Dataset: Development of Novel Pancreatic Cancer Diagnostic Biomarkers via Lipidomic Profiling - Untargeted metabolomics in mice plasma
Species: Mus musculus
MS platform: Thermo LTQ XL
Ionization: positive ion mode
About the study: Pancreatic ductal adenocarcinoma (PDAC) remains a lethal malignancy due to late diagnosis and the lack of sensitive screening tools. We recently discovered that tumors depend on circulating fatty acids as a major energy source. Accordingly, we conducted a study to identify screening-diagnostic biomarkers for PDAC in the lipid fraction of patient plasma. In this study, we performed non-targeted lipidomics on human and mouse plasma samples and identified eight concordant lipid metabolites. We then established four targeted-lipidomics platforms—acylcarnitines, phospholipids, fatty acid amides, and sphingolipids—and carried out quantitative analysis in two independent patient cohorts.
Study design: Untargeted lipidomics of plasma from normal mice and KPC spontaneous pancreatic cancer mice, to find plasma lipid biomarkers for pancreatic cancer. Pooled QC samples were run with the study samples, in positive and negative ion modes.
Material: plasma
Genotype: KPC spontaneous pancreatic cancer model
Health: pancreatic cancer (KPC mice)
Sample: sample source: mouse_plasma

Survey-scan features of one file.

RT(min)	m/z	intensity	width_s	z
0.49	152.946	3.1e5	12	-
0.73	171.098	3.2e5	19	-
0.82	152.946	3.2e5	13	-
1.03	199.168	3.1e5	4	-
1.05	195.035	4.3e5	4	-
1.10	203.052	2.0e7	10	1
1.10	140.067	4.8e6	11	-
1.14	216.922	1.2e6	8	-
1.17	118.086	2.2e6	16	-
1.17	83.046	2.0e6	12	-
1.17	90.976	1.5e6	12	-
1.17	225.033	9.5e5	7	-
1.17	219.025	1.3e6	11	-
1.18	271.039	1.1e6	6	-
1.21	301.140	3.9e6	16	-
1.21	305.156	1.1e6	9	-
1.22	261.129	1.2e7	12	1
1.22	217.103	4.0e6	11	-
1.23	226.950	2.5e6	11	-
1.23	281.171	1.8e6	16	-
1.23	115.036	1.3e6	8	-
1.24	158.963	2.5e6	11	-
1.27	135.002	3.5e6	10	-
1.27	270.976	1.6e6	5	-
1.28	157.083	1.7e6	16	-
1.28	216.922	1.2e6	4	-
1.30	132.101	4.6e6	16	-
1.31	166.085	1.6e6	14	-
1.33	289.161	1.3e6	4	-
1.33	333.187	1.2e6	4	-
1.33	245.135	1.2e6	4	-
1.33	179.063	8.2e5	5	-
1.34	347.202	1.1e6	2	-
1.35	273.066	9.1e5	3	-
1.37	251.084	7.1e5	2	-
1.42	455.300	1.1e6	6	-
1.45	253.099	1.4e6	6	-
1.45	340.110	8.4e5	3	-
1.45	275.081	7.9e5	3	-
1.46	229.140	1.5e6	6	-
1.49	207.158	2.1e6	6	-
1.52	359.202	1.6e6	11	-
1.52	391.228	1.4e6	6	-
1.56	289.097	1.4e6	6	-
1.57	267.115	3.4e6	7	-
1.57	301.099	1.8e6	7	-
1.60	168.047	1.2e7	9	1
1.63	373.218	1.7e6	6	-
1.64	405.244	2.3e6	6	-
1.64	421.316	9.1e5	14	-
1.73	376.258	7.1e7	14	1
1.73	751.510	2.0e6	10	1
1.76	149.023	8.3e5	4	-
1.76	393.284	2.4e7	17	1
1.76	398.240	1.0e7	22	1
1.81	121.122	1.9e7	114	1
1.81	103.111	1.1e7	113	-
1.81	61.064	7.3e6	113	-
1.81	419.259	3.3e6	5	-
1.81	387.233	1.5e6	6	-
1.81	373.218	1.5e6	6	-
1.81	449.347	9.7e5	10	-
1.81	421.316	9.4e5	14	-
1.82	79.075	2.3e6	88	-
1.95	387.179	1.0e6	5	-
2.01	387.188	1.0e6	6	-
2.01	409.160	8.4e5	13	-
2.03	387.233	1.3e6	6	-
2.04	433.275	2.2e6	9	-
2.04	419.259	7.5e5	5	-
2.07	401.249	7.4e5	5	-
2.16	392.253	1.8e6	8	-
2.16	414.234	9.3e5	8	-
2.17	135.101	1.2e6	110	-
2.19	145.016	1.2e6	77	-
2.24	260.236	2.8e6	7	-
2.24	239.160	8.5e5	9	-
2.24	104.114	6.4e5	57	-
2.24	185.164	6.3e5	6	-
2.32	447.291	2.1e6	8	-
2.32	205.074	1.2e6	68	-
2.32	401.249	1.2e6	8	-
2.32	433.275	6.8e5	6	-
2.32	157.083	6.6e5	45	-
2.49	199.168	5.8e5	20	-
2.49	325.197	4.0e5	3	-
2.61	461.306	1.1e6	7	-
2.62	415.264	5.1e5	5	-
2.66	274.273	1.1e6	10	-
2.66	235.168	6.5e5	3	-
2.79	289.292	1.2e6	13	-
2.79	280.161	6.5e5	9	-
2.82	288.288	7.2e6	15	-
2.90	185.116	7.4e5	6	-
2.91	259.189	9.3e6	10	1
2.91	281.171	6.1e6	10	1
2.91	260.236	2.5e6	5	-
2.95	205.084	1.6e6	12	-
2.95	301.140	7.0e6	12	1
2.95	279.158	5.9e6	15	1
2.97	149.023	4.0e6	12	-
3.09	393.309	4.3e7	6	1
3.09	415.291	4.8e6	8	1
3.09	289.292	7.3e5	3	-
3.13	290.283	6.7e6	10	1
3.17	352.306	4.1e6	6	-
3.18	349.234	1.9e6	6	-
3.18	344.278	1.4e6	6	-
3.29	309.202	4.8e7	8	1
3.29	199.168	3.6e7	7	1
3.29	287.221	2.1e7	8	1
3.29	304.247	1.9e7	8	1
3.29	111.116	1.6e7	7	1
3.29	325.177	3.3e6	7	-
3.29	69.069	2.4e6	6	-
3.40	329.257	1.1e6	3	-
3.41	205.085	8.8e5	15	-
3.45	302.143	7.9e5	13	-
3.45	179.063	6.3e5	3	-
3.47	157.083	6.2e5	9	-
3.49	104.114	5.2e5	2	-
3.51	468.306	7.3e5	3	-
3.52	135.101	8.4e5	29	-
3.53	590.487	1.3e6	4	-
3.54	518.322	9.6e5	5	-
3.57	104.115	4.9e5	2	-
3.61	79.075	1.7e6	51	-
3.61	122.125	1.0e6	31	-
3.61	351.321	7.8e5	5	-
3.62	494.322	2.8e6	4	-
3.64	566.319	8.1e5	3	-
3.67	542.320	2.0e6	5	-
3.69	228.231	1.9e6	5	-
3.71	214.179	1.2e6	3	-
3.72	316.320	2.1e6	22	-
3.73	568.337	3.3e6	4	1
3.74	566.319	1.1e6	4	-
3.75	544.337	8.4e6	5	1
3.79	200.200	1.8e6	6	-
3.82	520.337	2.2e7	7	1
3.82	542.319	2.2e6	11	1
3.82	172.132	1.3e6	4	-
3.85	288.267	7.3e5	3	-
3.89	518.319	1.0e6	2	-
3.90	214.252	2.4e6	8	-
3.92	255.242	1.2e7	4	1
3.92	309.250	1.5e6	3	-
3.93	301.140	2.0e6	8	-
3.93	281.171	1.0e6	7	-
3.94	522.353	3.5e6	3	-
3.94	546.353	1.7e6	2	-
3.99	496.337	4.4e7	6	1
3.99	991.668	6.6e5	2	-
4.03	518.320	3.8e6	7	1
4.03	355.282	3.4e6	4	-
4.04	337.272	3.5e6	4	-
4.04	377.265	2.9e6	9	-
4.07	242.247	1.6e6	3	-
4.08	522.352	1.6e7	7	1
4.10	544.336	2.0e6	6	-
4.11	372.309	1.4e6	2	-
4.15	230.247	9.1e6	21	-
4.15	269.258	5.6e6	3	-
4.15	318.314	3.0e6	10	-
4.15	316.320	2.9e6	10	-
4.19	256.262	2.3e7	4	1
4.20	283.262	2.2e6	8	-
4.20	149.023	1.7e6	16	-
4.21	325.309	6.7e6	13	1
4.23	365.301	4.0e6	13	-
4.24	510.353	2.0e6	2	-
4.24	313.273	1.9e6	3	-
4.24	518.319	1.4e6	2	-
4.27	301.140	2.5e6	19	-
4.27	304.260	1.5e6	2	-
4.28	282.278	1.3e7	6	1
4.30	228.231	3.2e7	5	1
4.30	357.299	2.6e6	3	-
4.30	270.278	2.5e6	4	-
4.31	379.280	5.4e6	4	-
4.31	339.288	4.6e6	4	-
4.31	353.264	2.1e6	3	-
4.33	524.369	5.0e6	3	-
4.37	283.273	6.2e7	5	1
4.37	240.267	3.9e6	4	-
4.39	337.281	2.5e7	3	1
4.39	651.573	1.9e6	2	-
4.40	104.106	1.1e6	6	-
4.42	546.351	6.9e6	5	1
4.44	524.369	2.3e7	6	1
4.44	79.075	1.1e6	6	-
4.50	298.309	6.0e6	4	1
4.54	242.247	5.7e6	5	-
4.55	228.195	4.0e6	4	-
4.56	270.278	1.5e7	4	1
4.60	297.289	6.6e6	4	-
4.62	371.100	4.4e6	6	-
4.63	351.297	3.3e6	2	-
4.63	546.350	2.7e6	3	-
4.64	413.265	2.2e7	7	1
4.65	284.293	1.3e7	5	1
4.65	306.275	5.8e6	3	-
4.66	149.023	4.9e6	16	-
4.67	391.283	2.6e7	13	1
4.67	279.158	3.8e6	21	-
4.68	167.033	1.9e6	2	-
4.70	473.316	8.8e6	4	1
4.71	371.314	1.3e7	7	1
4.71	310.309	7.4e6	4	-
4.71	393.296	6.8e6	7	-
4.71	332.292	2.4e6	6	-
4.71	496.338	2.1e6	7	-
4.75	312.325	4.9e6	4	-
4.77	298.309	2.6e6	4	-
4.78	256.262	8.5e7	4	1
4.84	365.312	1.4e7	5	1
4.85	621.602	2.1e6	3	-
4.86	311.304	7.4e7	5	1
4.86	268.299	4.1e6	6	-
4.87	381.286	2.0e6	5	-
4.88	416.348	1.7e6	2	-
4.90	394.366	1.4e6	3	-
4.90	281.171	8.2e5	2	-
4.90	244.262	8.5e5	5	-
4.91	104.106	1.1e6	6	-
4.94	419.306	8.1e5	2	-
4.96	326.340	1.2e7	4	1
4.99	280.262	1.3e6	3	-
5.00	282.278	1.3e6	12	-
5.00	462.145	1.3e6	4	-
5.01	445.118	1.4e6	4	-
5.04	298.309	2.2e7	4	1
5.04	270.278	8.4e6	5	1
5.04	320.291	1.8e6	3	-
5.06	352.356	1.1e6	3	-
5.07	312.325	2.0e6	6	-
5.07	340.356	8.5e5	2	-
5.08	301.140	1.6e6	22	-
5.08	244.262	7.7e5	2	-
5.09	281.171	8.2e5	2	-
5.10	179.063	2.2e6	25	-
5.10	505.343	9.8e5	2	-
5.16	407.384	9.1e6	11	1
5.16	457.340	6.8e6	8	1
5.17	435.358	4.5e7	6	1
5.17	338.340	4.4e7	7	1
5.17	360.322	9.7e6	9	1
5.17	323.233	4.3e6	6	-
5.18	869.712	1.8e6	3	-
5.18	98.984	3.0e6	6	-
5.19	211.108	1.9e6	4	-
5.25	340.356	9.5e6	5	1
5.25	366.321	2.6e6	6	-
5.27	391.283	2.0e6	13	-
5.30	149.023	1.7e6	11	-
5.31	284.293	8.4e7	6	1
5.31	421.323	4.8e6	4	-
5.31	405.329	1.4e6	2	-
5.32	279.158	2.2e6	16	-
5.32	259.189	1.7e6	62	-
5.36	298.309	2.8e6	7	-
5.37	422.398	2.2e6	4	-
5.37	444.379	1.9e6	4	-
5.37	536.163	1.1e6	2	-
5.38	340.320	9.5e5	3	-
5.52	427.367	2.3e6	15	-
5.53	400.340	9.1e5	9	-
5.55	308.294	2.4e6	5	-
5.55	127.147	9.5e5	7	-
5.57	425.360	5.4e7	16	1
5.57	447.342	1.6e7	20	1
5.57	281.210	4.4e6	16	-
5.57	313.236	2.1e6	12	-
5.57	341.267	1.2e6	8	-
5.58	242.283	5.6e6	17	1
5.60	155.069	1.3e6	14	-
5.64	463.317	3.1e6	11	-
5.68	682.631	1.8e6	12	-
5.79	281.177	1.1e6	3	-
5.81	322.309	7.8e5	3	-
5.84	442.352	6.4e6	6	1
5.85	391.282	9.3e5	34	-
5.87	312.325	2.0e6	6	-
5.90	104.106	8.3e5	12	-
5.90	701.556	7.4e5	5	-
5.90	157.083	6.8e5	22	-
5.90	209.051	6.4e5	27	-
5.91	426.355	8.8e5	12	-
5.93	413.264	6.6e5	14	-
5.94	284.293	6.0e5	23	-
5.95	536.428	5.8e5	12	-
5.96	258.278	5.0e7	37	1
5.96	281.171	1.3e6	25	-
5.96	195.035	5.4e5	18	-
5.97	301.140	2.4e6	34	-
6.02	149.023	1.2e6	32	-
6.02	392.372	4.7e5	8	-
6.13	368.350	8.2e5	13	-
6.18	806.566	6.1e5	5	-
6.22	424.449	1.2e6	5	-
6.26	256.262	4.0e5	4	-
6.30	782.566	1.7e6	6	1
6.30	104.106	9.4e5	5	-
6.31	756.549	9.1e5	5	-
6.32	663.450	8.0e6	6	1
6.32	685.432	1.1e6	7	-
6.32	920.721	6.8e5	6	-
6.32	145.889	6.1e5	5	-
6.33	703.571	4.8e6	4	1
6.35	115.266	5.4e5	4	-
6.38	806.565	2.3e6	7	1
6.39	284.293	3.8e5	14	-
6.42	279.157	2.5e5	8	-
6.43	379.352	9.2e6	7	1
6.43	104.106	3.6e5	5	-
6.51	782.566	2.3e6	6	1
6.53	104.106	2.1e5	5	-
6.57	808.581	2.8e5	5	-
6.58	115.269	2.0e5	4	-
6.61	760.572	3.1e5	10	-
6.62	145.880	1.7e5	3	-
6.71	115.266	2.1e5	2	-
6.79	780.548	2.4e5	12	-
6.81	259.189	4.5e5	9	-
6.82	209.050	4.0e5	12	-
6.83	135.101	3.0e5	12	-
6.88	452.480	1.8e6	9	1
6.91	115.256	4.9e5	2	-
6.94	782.567	8.9e5	9	1
6.95	369.349	1.2e7	8	1
6.95	758.566	3.5e6	8	1
6.95	784.581	1.7e6	9	1
6.99	149.022	6.2e5	15	-
7.00	391.282	5.4e5	12	-
7.02	301.139	1.2e6	13	-
7.02	259.281	9.8e5	12	-
7.02	279.158	8.2e5	11	-
7.02	104.106	6.7e5	19	-
7.02	768.587	4.9e5	4	-
7.03	272.293	1.2e6	24	-
7.03	281.171	6.2e5	15	-
7.03	79.075	5.4e5	27	-
7.03	772.581	4.8e5	4	-
7.11	834.597	7.0e5	6	1
7.11	734.566	3.8e5	5	-
7.17	760.582	1.7e6	6	1
7.17	115.267	2.6e5	2	-
7.18	782.563	2.8e5	3	-
7.20	122.125	2.4e5	19	-
7.29	810.596	1.7e6	8	1
7.29	383.365	2.2e5	3	-
7.29	145.878	1.9e5	3	-
7.33	115.263	2.3e5	3	-
7.33	185.092	3.1e5	15	-
7.33	143.045	2.6e5	13	-
7.39	788.603	2.7e5	9	-
7.43	786.597	2.2e6	18	1
7.43	115.262	1.8e5	3	-
7.59	421.399	4.9e5	9	-
7.59	808.578	3.1e5	15	-
7.71	812.613	3.3e5	4	-
7.74	480.511	4.9e6	12	1
7.78	104.106	6.5e5	17	-
7.78	259.268	7.3e5	6	-
7.85	284.293	3.1e5	4	-
7.91	135.101	5.1e5	47	-
7.94	259.265	6.7e5	4	-
7.95	259.189	1.3e6	30	-
7.99	104.106	8.5e5	9	-
8.00	494.527	8.7e5	21	-
8.02	185.092	7.9e5	9	-
8.02	143.045	7.2e5	20	-
8.04	195.035	4.4e5	33	-
8.05	259.264	7.3e5	6	-
8.08	104.106	7.1e5	14	-
8.13	270.314	7.0e6	16	1
8.13	788.613	8.5e5	10	-
8.16	259.281	4.9e5	4	-
8.24	259.200	1.0e6	2	-
8.39	286.309	4.5e7	55	1
8.39	259.200	1.1e6	7	-
8.44	461.354	6.3e5	12	-
8.46	288.315	7.2e5	31	-
8.55	104.106	7.1e5	6	-
8.60	302.143	5.4e5	8	-
8.63	104.106	6.6e5	3	-
8.64	647.456	1.9e6	11	1
8.75	508.542	7.0e6	13	1
8.80	104.106	8.1e5	4	-
8.84	288.316	5.1e5	6	-
8.90	302.143	7.1e5	26	-
8.90	309.203	5.0e5	7	-
8.99	259.281	9.6e5	57	-
8.99	259.202	1.3e6	30	-
8.99	391.282	7.8e5	54	-
9.04	143.045	6.6e5	20	-
9.08	463.446	1.8e7	11	1
9.14	522.558	5.9e5	6	-
9.18	813.681	1.1e6	12	-
9.24	259.202	1.2e6	23	-
